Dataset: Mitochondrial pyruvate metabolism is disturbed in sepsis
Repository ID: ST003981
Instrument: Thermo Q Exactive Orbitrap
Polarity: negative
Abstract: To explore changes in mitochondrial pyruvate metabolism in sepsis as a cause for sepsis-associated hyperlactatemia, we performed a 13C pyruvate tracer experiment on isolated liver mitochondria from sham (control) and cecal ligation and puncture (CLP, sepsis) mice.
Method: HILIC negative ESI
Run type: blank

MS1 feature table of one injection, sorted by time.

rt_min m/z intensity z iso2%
28.36 371.254 3.3e6 1 -
28.36 257.211 6.5e5 - -
28.36 484.411 5.6e5 - -
28.37 318.206 3.6e5 - -
28.37 361.269 5.7e5 - -
28.38 133.014 3.5e5 - -
28.38 256.236 3.2e5 - -
28.39 371.326 4.3e6 1 -
28.42 186.158 4.5e5 - -
28.42 374.264 3.5e5 - -
28.42 284.149 3.3e5 - -
28.43 358.258 3.9e6 1 -
28.43 425.301 2.9e6 1 -
28.43 407.290 1.4e6 1 -
28.43 314.232 8.4e5 - -
28.43 287.233 3.6e5 - -
28.44 351.263 1.0e7 1 -
28.44 254.212 4.0e5 - -
28.45 169.017 2.1e6 - -
28.45 72.993 5.0e5 - -
28.45 123.082 3.4e5 - -
28.46 222.149 1.1e6 - -
28.46 387.240 6.3e5 - -
28.46 401.256 4.0e5 - -
28.47 479.385 3.5e5 - -
28.48 185.154 3.4e6 - -
28.49 128.108 1.8e6 - -
28.49 381.238 4.2e5 - -
28.49 288.217 3.8e5 - -
28.51 392.363 6.3e5 - -
28.51 326.242 4.6e5 - -
28.51 326.224 4.1e5 - -
28.53 272.222 5.6e5 - -
28.53 467.312 5.2e5 - -
28.54 393.274 1.6e6 - -
28.54 423.285 1.1e6 1 -
28.54 452.385 4.6e5 - -
28.54 435.322 4.0e5 - -
28.55 302.232 1.2e6 - -
28.55 363.263 1.2e6 - -
28.55 465.297 4.3e5 - -
28.56 266.212 1.1e7 1 -
28.56 302.188 1.5e6 - -
28.56 399.241 5.6e5 - -
28.56 304.185 5.3e5 - -
28.57 451.317 7.2e5 - -
28.57 347.204 5.1e5 - -
28.57 362.195 5.1e5 - -
28.57 313.220 3.7e5 - -
28.57 373.269 3.6e5 - -
28.58 234.157 5.4e5 - -
28.59 349.284 6.7e5 - -
28.59 345.230 3.2e5 - -
28.60 346.200 2.6e6 - -
28.60 533.432 4.5e5 - -
28.60 417.311 4.4e5 - -
28.61 311.221 1.8e6 - -
28.61 279.195 1.2e6 - -
28.61 328.239 1.1e6 - -
28.62 233.154 3.3e6 - -
28.62 411.285 2.3e6 1 -
28.62 394.278 4.3e5 - -
28.62 209.067 3.3e5 - -
28.63 265.138 7.2e5 - -
28.63 378.263 3.2e5 - -
28.64 350.232 2.1e6 1 -
28.64 453.288 5.6e5 - -
28.64 265.153 5.4e5 - -
28.64 303.191 4.3e5 - -
28.64 328.190 3.7e5 - -
28.64 355.266 3.6e5 - -
28.65 266.147 1.2e6 - -
28.65 352.211 4.3e5 - -
28.65 312.224 3.6e5 - -
28.66 368.152 5.9e5 - -
28.66 597.423 3.5e5 - -
28.66 300.180 3.5e5 - -
28.67 477.333 1.9e6 1 -
28.67 354.263 1.8e6 - -
28.67 269.211 1.8e6 - -
28.67 347.149 8.4e5 - -
28.67 322.237 8.3e5 - -
28.67 784.622 5.4e5 - -
28.67 96.960 5.0e5 - -
28.67 429.332 4.0e5 - -
28.68 493.364 5.0e5 - -
28.68 439.281 3.2e5 - -
28.69 335.209 5.3e5 - -
28.69 495.307 3.3e5 - -
28.70 429.296 1.3e6 1 -
28.70 295.238 7.4e5 - -
28.70 401.301 5.6e5 - -
28.70 298.237 4.2e5 - -
28.71 423.321 9.9e5 - -
28.71 379.259 7.3e5 - -
28.71 270.215 3.3e5 - -
28.72 436.317 1.5e6 - -
28.72 398.290 1.1e6 - -
28.72 368.327 5.5e5 - -
28.72 391.273 3.8e5 - -
28.72 128.072 3.7e5 - -
28.72 389.256 3.6e5 - -
28.72 461.301 3.6e5 - -
28.73 265.142 2.2e6 - -
28.74 415.316 1.2e6 - -
28.75 299.233 2.7e6 1 -
28.75 384.274 1.0e6 - -
28.75 353.251 6.1e5 - -
28.76 457.327 4.7e5 - -
28.76 536.407 4.1e5 - -
28.77 262.180 1.2e6 - -
28.77 96.960 8.6e5 - -
28.77 416.320 3.6e5 - -
28.78 197.154 2.2e6 - -
28.78 333.253 3.4e5 - -
28.78 88.004 3.3e5 - -
28.78 384.175 3.2e5 - -
28.79 370.258 1.2e6 - -
28.79 384.285 6.4e5 - -
28.79 254.248 6.2e5 - -
28.79 408.274 5.2e5 - -
28.80 444.307 1.1e6 - -
28.80 338.268 6.8e5 - -
28.80 323.269 3.3e5 - -
28.81 419.254 6.0e5 - -
28.81 414.304 4.0e5 - -
28.81 399.285 2.7e6 1 -
28.81 437.321 4.5e5 - -
28.81 393.293 4.2e5 - -
28.81 181.123 3.3e5 - -
28.82 357.274 1.5e6 1 -
28.83 250.180 3.7e5 - -
28.84 299.147 5.4e5 - -
28.85 352.247 2.8e6 - -
28.85 247.170 5.4e5 - -
28.85 361.211 4.9e5 - -
28.85 339.263 4.1e5 - -
28.85 433.270 3.8e5 - -
28.88 393.347 6.4e6 1 -
28.88 277.180 4.0e5 - -
28.89 297.152 1.1e7 1 -
28.89 453.369 8.3e6 1 4
28.89 431.321 4.1e5 - -
28.89 470.396 3.7e5 - -
28.89 181.051 3.4e5 - -
28.90 429.324 1.3e6 - -
28.90 397.278 3.2e5 - -
28.91 480.344 5.3e5 - -
28.91 352.211 3.5e5 - -
28.94 241.155 3.5e5 - -
28.94 194.118 3.2e5 - -
28.95 393.293 4.0e5 - -
28.96 271.227 3.5e6 1 -
28.96 400.306 5.2e5 - -
28.96 123.009 3.2e5 - -
28.97 554.446 6.9e5 - -
28.97 497.323 4.3e5 - -
28.97 206.155 4.2e5 - -
28.97 364.247 3.4e5 - -
28.99 392.243 9.3e5 - -
28.99 343.295 5.5e5 - -
28.99 300.180 3.4e5 - -
28.99 505.328 3.2e5 - -
29.00 332.221 6.8e5 - -
29.00 466.365 4.9e5 - -
29.00 323.221 4.5e5 - -
29.00 293.211 3.9e5 - -
29.01 295.226 1.5e6 1 -
29.01 393.293 4.6e5 - -
29.01 477.297 4.0e5 - -
29.01 381.238 3.4e5 - -
29.02 243.196 3.5e5 - -
29.03 437.338 1.3e6 1 -
29.03 417.275 4.2e5 - -
29.04 310.176 3.8e6 - -
29.04 181.051 3.4e5 - -
29.04 405.275 4.3e5 - -
29.04 186.150 3.6e5 - -
29.04 403.295 3.6e5 - -
29.05 346.258 1.0e6 - -
29.05 475.317 6.0e5 - -
29.06 199.170 7.7e6 1 -
29.06 221.154 2.1e6 1 -
29.06 336.253 1.2e6 - -
29.06 311.269 9.5e5 - -
29.07 212.080 3.3e5 - -
29.08 465.333 1.8e6 1 -
29.08 441.296 1.6e6 1 -
29.08 347.232 5.2e5 - -
29.09 433.306 1.9e6 1 -
29.09 453.296 6.5e5 - -
29.09 393.292 4.8e5 - -
29.10 493.328 5.6e5 - -
29.10 312.180 4.0e5 - -
29.11 391.176 3.6e5 - -
29.14 425.301 8.9e6 1 -
29.14 458.322 3.4e5 - -
29.15 340.247 9.9e5 - -
29.15 234.113 9.5e5 - -
29.16 373.269 4.8e5 - -
